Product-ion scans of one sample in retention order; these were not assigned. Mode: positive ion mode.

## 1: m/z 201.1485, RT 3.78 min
MZ Int.
57.0706 100.0
57.0342 24.2
127.1118 17.0
201.1481 15.0
89.0601 13.5
109.1014 11.9
145.1221 10.3
67.0548 7.4
103.0757 4.3
55.0549 2.7
58.0739 2.3

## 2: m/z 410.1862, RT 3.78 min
MZ Int.
410.1857 100.0
353.1151 14.7
354.1188 1.8
353.1593 0.5

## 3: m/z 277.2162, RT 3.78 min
MZ Int.
93.0702 100.0
81.0703 77.3
107.0857 67.1
121.1013 62.1
79.0548 60.3
135.1167 54.8
95.0859 54.4
67.0548 50.8
149.1320 50.8
277.2148 47.9
109.1014 38.9
61.0113 36.8
69.0704 35.8
133.1012 35.4
105.0701 31.7
71.0860 25.9
119.0857 24.4
163.1116 19.4

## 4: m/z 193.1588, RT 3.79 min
MZ Int.
135.1168 100.0
107.0858 69.1
175.1481 67.9
193.1586 67.4
133.1012 50.6
119.0855 30.2
105.0701 29.7
93.0702 25.9
137.0960 20.6
95.0860 18.2
81.0704 17.6
111.0808 15.8
71.0498 11.5
123.0802 10.8
135.0442 10.3
147.1163 10.1
64.9547 9.1
121.1013 8.7

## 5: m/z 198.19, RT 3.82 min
MZ Int.
165.0545 100.0
166.0578 32.3

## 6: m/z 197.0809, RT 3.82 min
MZ Int.
165.0545 100.0
166.0578 19.3
197.0807 3.4

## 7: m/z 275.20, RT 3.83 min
MZ Int.
133.1012 100.0
119.0857 90.7
105.0703 80.5
275.2004 78.4
147.1167 61.4
91.0547 46.7
145.1010 36.4
81.0703 33.0
131.0855 31.0
95.0858 29.9
67.0549 29.8
69.0705 25.5
93.0701 23.3
55.0549 22.5
107.0860 21.6
187.1116 18.3
159.1170 17.1
173.0963 17.0

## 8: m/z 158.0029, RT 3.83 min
MZ Int.
106.9922 100.0
125.0026 94.8
97.0079 29.9
128.9508 20.7
78.9975 19.5
55.9351 17.9
115.9642 14.9
135.9453 10.8
117.9597 7.3
146.9613 5.5
74.9381 5.4
90.9481 3.8
72.9377 3.3
153.9557 3.3
107.9506 3.0
133.9750 2.7
88.9688 2.7
114.9718 2.5

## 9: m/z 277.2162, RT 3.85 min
MZ Int.
93.0703 100.0
111.0806 85.2
81.0704 80.0
107.0858 67.5
133.1012 61.3
95.0857 58.8
67.0548 58.4
121.1013 51.5
105.0701 48.4
135.1172 45.5
79.0547 44.8
55.0186 37.8
147.1170 37.6
55.0549 36.9
109.1012 36.3
91.0546 36.0
119.0855 36.0
69.0705 33.6

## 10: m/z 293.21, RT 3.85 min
MZ Int.
95.0496 100.0
81.0703 89.8
293.2101 69.9
107.0858 57.4
67.0549 56.3
95.0858 56.2
93.0703 55.1
163.1117 47.3
157.0108 42.9
133.1012 41.9
79.0548 39.0
149.0961 38.6
119.0854 37.3
69.0705 36.0
121.1014 35.0
83.0860 34.9
275.2007 34.9
97.1016 34.8

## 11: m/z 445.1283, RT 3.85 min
MZ Int.
445.1280 100.0
430.1042 24.5
402.1096 12.4
415.0790 6.6
417.1334 4.6
431.1077 4.3
384.0994 2.8
401.1021 1.9
413.1011 1.8
403.1132 1.6
412.0937 1.5
367.1795 1.1
374.1144 1.1
373.1074 0.7
416.0819 0.6
388.1309 0.5

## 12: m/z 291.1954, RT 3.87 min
MZ Int.
273.1848 100.0
133.1012 99.1
161.0962 87.3
147.0806 80.6
245.1899 75.0
119.0857 73.5
149.0960 71.2
93.0703 71.1
107.0858 69.3
81.0704 66.2
145.1011 65.9
135.0805 61.6
291.1958 56.6
105.0702 53.5
95.0859 52.7
79.0547 49.4
91.0547 47.5
131.0854 47.3

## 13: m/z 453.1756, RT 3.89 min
MZ Int.
193.0495 100.0
155.0702 93.6
149.0233 35.5
237.0756 31.9
281.1017 23.3
111.0443 22.6
255.0861 15.9
83.0496 15.8
55.0549 9.1
127.0755 8.1
194.0531 6.1
156.0736 4.9
409.1498 3.7
113.0598 3.1
133.0282 2.8
63.9407 2.7
73.0287 2.7
238.0789 2.7

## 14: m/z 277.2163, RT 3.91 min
MZ Int.
93.0704 100.0
81.0705 68.2
107.0858 59.9
95.0858 58.5
67.0550 50.0
135.1168 49.0
79.0548 43.7
133.1011 43.2
119.0858 38.0
105.0701 38.0
121.1014 37.5
277.2138 33.2
149.1328 32.1
109.1016 31.4
147.1165 31.3
111.0806 30.9
55.0550 29.8
69.0705 27.2

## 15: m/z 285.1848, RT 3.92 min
MZ Int.
285.1845 100.0
147.1166 22.5
267.1741 17.6
131.0854 17.3
171.1169 14.3
147.0801 13.9
183.1167 13.6
230.1293 12.5
145.1012 12.3
169.1014 11.7
199.1121 10.9
187.1118 10.9
105.0702 10.0
119.0858 9.5
239.1794 9.4
157.1012 8.8
95.0857 8.6
211.1117 8.4

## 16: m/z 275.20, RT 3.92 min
MZ Int.
133.1012 100.0
275.2002 92.4
105.0702 90.8
119.0857 85.1
147.1167 84.7
93.0702 56.1
91.0546 46.7
145.1011 45.9
121.0650 45.2
95.0858 37.6
107.0859 37.6
81.0704 37.0
159.1171 33.0
55.0550 32.9
131.0852 31.9
161.1317 28.4
69.0706 27.4
67.0547 26.5

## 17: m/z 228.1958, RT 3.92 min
MZ Int.
95.0859 100.0
109.1014 66.3
81.0704 43.3
83.0860 40.1
67.0548 29.8
69.0705 22.4
55.0550 20.2
97.1015 19.0
175.1480 18.5
133.1011 17.3
93.0703 14.4
119.0856 13.0
123.1170 10.4
212.0650 9.2
142.9502 9.0
147.1168 8.3
97.0653 4.6
107.0861 4.5

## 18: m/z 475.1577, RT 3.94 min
MZ Int.
475.1575 100.0
64.2857 14.2
64.2894 2.2
340.3891 1.4
222.5740 1.4
386.5055 1.2
318.6581 1.2
51.6562 1.2
79.4279 1.2

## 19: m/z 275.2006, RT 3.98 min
MZ Int.
133.1010 100.0
275.2002 94.4
119.0857 86.0
105.0701 80.7
147.1170 69.1
91.0545 58.3
81.0703 43.9
93.0703 36.8
95.0860 32.6
107.0857 30.9
131.0855 30.8
145.1012 30.7
159.1163 30.5
55.0548 26.6
69.0703 24.5
121.1013 24.1
67.0548 24.0
161.1321 20.0

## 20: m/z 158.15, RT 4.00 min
MZ Int.
106.9922 100.0
125.0026 97.4
97.0079 29.2
128.9508 25.6
55.9351 21.3
78.9975 19.5
158.1538 19.3
135.9453 12.8
117.9596 8.8
102.0916 8.3
146.9611 7.4
107.9507 4.4
90.9481 4.4
153.9556 4.2
114.9718 3.3
88.9689 3.2
76.9335 3.1
72.9376 3.0

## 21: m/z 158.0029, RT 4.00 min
MZ Int.
106.9922 100.0
125.0026 90.3
97.0079 28.7
78.9975 21.0
128.9508 20.3
115.9642 15.5
55.9351 15.1
135.9453 9.2
102.0916 8.2
117.9597 7.1
74.9380 5.8
146.9612 5.3
90.9480 3.8
88.9689 3.3
153.9559 2.8
107.9507 2.7
72.9377 2.6
114.9716 2.6

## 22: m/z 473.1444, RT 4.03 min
MZ Int.
149.0232 100.0
341.0654 56.8
385.0913 55.0
193.0494 52.3
359.0758 34.3
429.1177 26.6
175.0389 16.3
386.0945 9.1
473.1442 6.0
342.0674 5.7
430.1198 5.1
150.0263 4.9
219.0648 3.9
133.0280 3.7
360.0774 3.5
194.0527 3.0
263.0912 2.7
64.9014 2.3

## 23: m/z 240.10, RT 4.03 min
MZ Int.
57.0342 100.0
208.0728 39.9
211.0599 11.5
170.0572 8.8
153.0545 8.1
185.0807 7.8
223.0961 2.6
193.0494 2.6

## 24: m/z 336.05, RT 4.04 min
MZ Int.
313.0367 100.0
331.0470 46.8
270.9898 33.9
327.0157 21.4
311.9915 13.9
285.0049 13.0
268.9738 11.9
266.9946 10.3
303.0164 5.7
298.0151 4.9
254.9951 4.8
278.9965 4.3
81.0705 4.1
314.0389 4.0
252.0074 3.8
330.0027 3.6
95.0861 3.5
250.9638 3.4

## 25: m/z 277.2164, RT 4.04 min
MZ Int.
93.0703 100.0
107.0858 86.6
135.1168 85.9
81.0704 77.5
121.1012 66.0
277.2159 61.3
95.0860 58.0
63.9048 55.6
67.0549 52.1
79.0548 48.8
109.1018 35.5
149.1330 35.2
119.0859 30.8
55.0550 29.6
105.0705 28.2
133.1009 26.8
147.1166 26.6
69.0705 26.2

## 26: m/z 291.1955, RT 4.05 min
MZ Int.
135.0804 100.0
119.0856 44.6
109.0650 44.3
81.0703 42.6
145.1010 37.5
131.0854 35.7
147.0803 33.3
79.0547 30.4
107.0858 30.2
57.0342 28.4
67.0547 25.9
273.1846 25.9
93.0700 25.4
55.0549 25.2
91.0546 22.8
117.0699 22.4
95.0859 21.2
291.1954 21.1

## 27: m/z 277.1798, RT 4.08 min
MZ Int.
97.0651 100.0
125.0597 63.6
151.1116 54.8
109.1014 31.0
95.0858 28.6
107.0857 26.1
93.0702 25.2
164.1194 24.7
135.1167 20.1
81.0703 19.2
67.0548 15.8
165.1272 15.5
121.1012 14.1
79.0547 14.0
123.0806 13.5
125.0962 12.1
153.1273 12.0
149.1326 9.1

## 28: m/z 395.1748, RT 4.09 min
MZ Int.
98.0968 100.0
311.1168 53.4
182.1535 18.2
99.1002 4.7

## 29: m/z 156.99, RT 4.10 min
MZ Int.
115.9642 100.0
125.0025 96.4
106.9921 84.0
97.0079 31.0
74.9380 29.5
78.9975 16.8
133.9745 16.5
92.9484 9.9
126.9554 5.6
113.9637 4.3
72.9377 4.2
53.9397 4.2
110.0716 3.3
114.9647 2.9
133.9502 2.8
102.0916 2.7
61.0113 2.3
116.0053 2.3

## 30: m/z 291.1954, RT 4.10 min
MZ Int.
57.0342 100.0
119.0856 83.2
81.0704 72.1
135.0803 61.3
147.0806 60.1
67.0548 54.3
91.0545 50.5
131.0854 49.7
107.0858 47.1
145.1012 45.9
105.0701 45.4
79.0546 44.6
109.0651 43.9
93.0704 43.2
117.0699 39.7
95.0859 34.4
55.0549 32.0
97.1014 28.3

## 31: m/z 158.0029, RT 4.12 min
MZ Int.
106.9922 100.0
125.0025 93.0
97.0079 29.4
78.9975 20.7
128.9507 19.4
115.9642 15.1
55.9351 14.1
135.9452 8.9
117.9596 6.0
74.9380 6.0
102.0916 5.5
146.9611 5.1
107.9507 3.4
88.9689 3.0
90.9480 2.9
153.9555 2.7
76.9334 2.7
133.9748 2.6

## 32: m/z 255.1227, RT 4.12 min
MZ Int.
57.0342 100.0
222.0883 68.3
206.0937 51.1
207.0647 44.9
184.0728 43.0
237.1112 23.1
194.0932 17.7
191.0698 17.4
211.0598 15.0
209.1162 14.5
240.0987 12.4
199.0958 11.2
177.0914 10.3
181.0862 9.3
255.1208 9.1
145.0646 8.2
223.0926 7.8
205.0858 7.6

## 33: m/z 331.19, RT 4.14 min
MZ Int.
198.0992 100.0
266.1618 70.8
331.1876 67.7
285.8517 60.5
200.1158 31.8
197.0961 30.8
212.1159 25.2
268.1773 20.0
242.0869 19.9
267.1647 18.4
174.1003 15.4
113.8873 13.4
192.2448 13.3

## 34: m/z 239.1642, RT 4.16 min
MZ Int.
93.0702 100.0
81.0704 66.7
95.0495 60.7
95.0858 58.6
97.0652 53.7
105.0702 50.2
107.0859 48.8
79.0548 40.7
119.0858 38.6
67.0548 37.2
69.0704 27.1
71.0496 26.0
83.0858 25.4
57.0705 21.4
183.1739 20.3
91.0545 19.6
133.1013 19.4
161.1325 19.4

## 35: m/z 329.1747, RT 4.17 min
MZ Int.
199.1116 100.0
197.0962 58.1
265.1591 41.1
211.1117 36.1
201.1273 32.9
173.0960 28.6
267.1738 23.6
225.1258 17.6
187.1114 16.9
227.1065 12.4
241.0852 12.3
283.1703 11.0
185.0970 9.0
95.0863 8.3
241.1581 5.2
159.0804 4.7
239.1413 4.4
189.0920 4.4

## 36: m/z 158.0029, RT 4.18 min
MZ Int.
106.9922 100.0
125.0026 86.5
97.0080 27.0
78.9975 20.4
128.9508 16.4
115.9643 15.9
55.9351 13.7
135.9453 9.1
117.9597 7.5
74.9381 6.6
146.9614 4.6
102.0916 4.6
90.9482 3.2
107.9506 2.7
153.9557 2.5
72.9378 2.4
63.0028 2.4
133.9745 2.4

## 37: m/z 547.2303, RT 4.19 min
MZ Int.
285.1094 100.0
286.1130 27.2

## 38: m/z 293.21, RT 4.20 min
MZ Int.
95.0860 100.0
163.1118 89.5
121.1016 88.2
81.0704 84.5
149.0960 84.0
93.0704 79.7
107.0859 79.7
209.1169 72.4
67.0548 60.4
275.2000 56.5
95.0496 53.7
133.1012 50.2
97.0652 49.5
119.0858 49.2
293.2108 47.3
147.1169 46.3
69.0705 45.4
135.1170 42.8

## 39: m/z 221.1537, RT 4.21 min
MZ Int.
93.0703 100.0
221.1537 96.2
95.0496 75.4
107.0859 73.1
81.0704 53.7
161.1326 50.7
79.0548 35.9
119.0857 35.6
95.0858 35.2
105.0702 34.1
185.1329 27.1
67.0549 26.0
91.0546 23.1
133.1013 20.0
143.0854 19.8
174.9845 19.7
203.1432 18.5
69.0704 18.2

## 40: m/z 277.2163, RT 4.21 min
MZ Int.
93.0703 100.0
81.0704 83.0
107.0859 71.7
95.0859 63.6
135.1168 55.6
67.0549 55.3
277.2158 54.2
79.0548 53.5
121.1014 53.0
133.1013 36.8
149.1325 35.9
69.0706 32.5
55.0550 32.2
109.1015 32.2
119.0857 30.6
105.0701 30.3
111.0807 29.4
147.1169 28.3

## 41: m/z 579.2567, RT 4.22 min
MZ Int.
317.1352 100.0
240.2324 28.8
285.1087 7.9
363.2134 5.9
570.8276 5.8
411.0751 5.7
416.1194 5.5
559.1845 5.5
318.1412 5.4
380.1829 5.2
131.9027 5.0
149.8784 5.0

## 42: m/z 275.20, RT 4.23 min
MZ Int.
133.1012 100.0
275.2003 90.5
119.0857 83.9
105.0702 83.3
147.1167 79.0
91.0546 57.0
81.0704 44.9
145.1012 36.3
93.0702 35.7
107.0858 34.3
95.0858 31.4
159.1167 31.1
131.0855 26.4
79.0546 25.6
121.1014 23.3
69.0704 23.2
67.0548 22.6
161.1322 21.2

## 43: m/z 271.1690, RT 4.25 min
MZ Int.
173.0961 100.0
147.0805 34.8
159.0805 34.7
111.0807 26.4
171.0803 24.5
187.1117 24.3
253.1587 19.6
197.0961 18.8
185.0961 16.0
229.1225 15.6
95.0859 12.9
211.1115 12.9
240.2318 12.5
271.1690 11.7
227.1428 9.5
121.0648 8.0
213.1273 7.6
174.0992 5.6

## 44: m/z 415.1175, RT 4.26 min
MZ Int.
415.1173 100.0
400.0938 58.9
401.0980 7.6
385.0707 1.3

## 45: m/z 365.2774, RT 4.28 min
MZ Int.
307.2717 100.0
126.0527 89.6
240.2319 75.3
262.2135 36.2
69.0340 7.6
308.2741 4.0
307.3075 3.9
365.2776 2.4
83.0608 2.3
95.0854 2.0

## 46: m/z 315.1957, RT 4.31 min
MZ Int.
165.1274 100.0
163.0753 84.6
189.0909 31.0
229.1221 15.2
121.1013 13.4
123.1170 12.9
135.0804 10.1
147.0805 8.5
297.1836 7.9
161.0963 7.4
123.0804 6.2
107.0861 5.5
95.0858 4.9
177.0908 4.8
315.1937 4.5
81.0703 4.3
145.0644 4.2
137.0960 4.1

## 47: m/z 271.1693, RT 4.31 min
MZ Int.
159.0804 100.0
271.1689 57.9
173.0960 17.0
185.0959 13.0
135.0807 7.6
211.1120 6.9
104.0711 6.4
253.1581 6.3
67.0547 6.0
160.0836 5.7
147.0804 5.4
117.0701 5.3
55.0548 5.3
81.0703 5.1
215.1429 4.8
145.1013 4.8
197.0961 4.7
57.0340 4.3

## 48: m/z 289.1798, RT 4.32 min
MZ Int.
289.1794 100.0
159.0803 28.4
57.0342 21.7
271.1691 17.9
135.0804 11.1
119.0856 10.4
233.1532 8.6
81.0704 8.2
55.0549 8.0
147.0802 7.8
67.0548 7.6
107.0494 7.1
79.0547 6.8
93.0702 6.3
107.0859 5.9
109.1015 5.7
173.0958 5.7
121.0652 5.6

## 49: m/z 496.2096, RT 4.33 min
MZ Int.
335.1614 100.0
496.2090 34.8
336.1648 12.2

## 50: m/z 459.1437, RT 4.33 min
MZ Int.
459.1433 100.0
426.1093 18.7
444.1200 9.0
64.0064 5.5
160.0965 5.4
427.1118 3.7
431.1468 3.7
398.1133 3.2
397.1071 2.8
416.1270 2.7
411.0860 2.3
352.1095 2.2
443.1119 2.0
415.1160 2.0
370.1194 1.9
425.1016 1.6
445.1215 0.9
399.1203 0.6

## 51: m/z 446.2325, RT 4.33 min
MZ Int.
285.1849 100.0
197.0963 63.4
306.1487 52.1
267.1754 45.6
162.0548 37.4
400.2281 30.0
446.2310 15.3
330.1494 14.2
428.2228 13.4
274.0861 13.2
211.1111 10.1
239.1438 9.6
95.0857 8.9
171.1174 8.7
359.8955 8.7
265.9966 8.3
381.7021 7.8
286.1873 7.8

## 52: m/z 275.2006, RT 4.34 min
MZ Int.
133.1012 100.0
275.2004 86.6
119.0857 75.5
105.0701 70.3
147.1168 62.9
91.0546 45.6
81.0704 32.1
93.0703 29.7
145.1014 28.9
67.0547 28.5
131.0854 27.5
95.0859 25.2
159.1167 24.0
107.0859 21.4
161.1321 20.8
257.1886 18.2
121.1011 16.7
109.1013 16.2

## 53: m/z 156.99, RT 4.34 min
MZ Int.
115.9642 100.0
125.0026 87.7
106.9922 74.1
74.9380 31.0
97.0079 28.2
133.9745 17.2
78.9975 13.6
92.9484 11.1
136.0281 6.2
126.9554 4.7
72.9378 3.5
110.0716 3.5
53.9397 3.4
113.9640 3.1
114.9670 2.2
63.0027 2.1
61.0114 2.1
130.0078 2.1

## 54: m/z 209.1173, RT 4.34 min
MZ Int.
168.0779 100.0
194.0934 38.6
153.0545 26.9
193.0858 17.8
179.0701 7.8
163.0752 6.5
133.0648 6.2
169.0813 5.5
177.0908 5.5
209.1167 4.5
165.0909 4.2
178.0981 3.5
181.0858 3.2
147.0439 3.0
195.0971 2.7
151.0754 2.6
105.0702 2.6
161.0597 2.4

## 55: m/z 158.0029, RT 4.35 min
MZ Int.
125.0026 100.0
106.9922 96.7
97.0079 32.5
115.9642 19.4
78.9975 18.5
128.9508 16.6
55.9351 13.4
117.9597 8.9
135.9453 8.7
74.9381 8.4
136.0280 8.0
102.0917 4.8
146.9612 4.8
133.9746 3.3
153.9558 3.1
76.9334 3.0
107.9507 3.0
90.9481 2.6

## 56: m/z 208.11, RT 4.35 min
MZ Int.
168.0780 100.0
193.0858 52.1
194.0934 39.9
153.0545 23.8
177.0909 13.5
133.0648 13.2
165.0910 11.3
179.0701 8.5
163.0752 6.4
208.1092 6.3
105.0702 5.9
161.0596 4.2
151.0754 3.7
178.0984 3.4
150.0675 3.2
181.0858 3.1
147.0440 3.1
184.9690 2.8

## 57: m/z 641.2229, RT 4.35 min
MZ Int.
563.1907 100.0
503.1696 37.9
581.2014 36.7
531.1642 27.5
547.1592 25.7
545.1799 24.1
521.1812 19.8
513.1547 16.6
564.1937 15.5
591.1852 13.7
485.1588 12.6
549.1771 12.3
487.1349 11.1
505.1461 10.5
165.0546 9.7
504.1758 9.3
532.1718 8.9
471.1419 8.6

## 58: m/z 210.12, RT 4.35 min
MZ Int.
168.0780 100.0
194.0935 36.9
153.0545 30.9
169.0813 20.6
195.0970 10.1
179.0701 7.4
163.0753 6.8
154.0579 4.6
181.0860 3.8
178.0982 3.3
147.0440 3.3
133.0649 3.1
151.0755 2.5
131.0492 2.4
165.0546 2.2

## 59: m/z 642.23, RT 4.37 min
MZ Int.
563.1907 100.0
564.1940 60.5
503.1700 49.6
531.1643 30.4
504.1739 29.1
581.2018 28.4
532.1706 25.8
545.1791 21.9
485.1591 20.2
582.2042 19.9
513.1554 18.5
471.1435 16.3
547.1585 16.0
521.1798 15.6
549.1746 14.1
393.0964 13.2
165.0544 12.5
546.1856 11.8

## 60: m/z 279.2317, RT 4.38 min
MZ Int.
123.0806 100.0
95.0859 75.2
81.0704 68.3
67.0548 54.4
109.1014 50.3
137.0959 29.0
236.1728 26.4
107.0858 25.2
149.0231 25.0
133.1011 24.1
93.0703 21.6
121.1015 18.9
57.0706 16.9
69.0704 14.9
119.0855 14.4
109.0651 12.7
123.1167 12.5
149.0961 12.3

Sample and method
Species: Euphorbiaceae
Acquired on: Q-Exactive Plus
Study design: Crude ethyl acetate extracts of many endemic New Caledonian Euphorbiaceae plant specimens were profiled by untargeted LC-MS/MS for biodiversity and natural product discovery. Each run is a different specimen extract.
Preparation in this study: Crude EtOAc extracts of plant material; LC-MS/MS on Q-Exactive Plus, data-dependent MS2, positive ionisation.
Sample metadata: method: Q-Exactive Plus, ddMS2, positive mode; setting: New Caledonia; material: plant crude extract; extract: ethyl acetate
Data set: New Caledonian Euphorbiaceae part2
Accession: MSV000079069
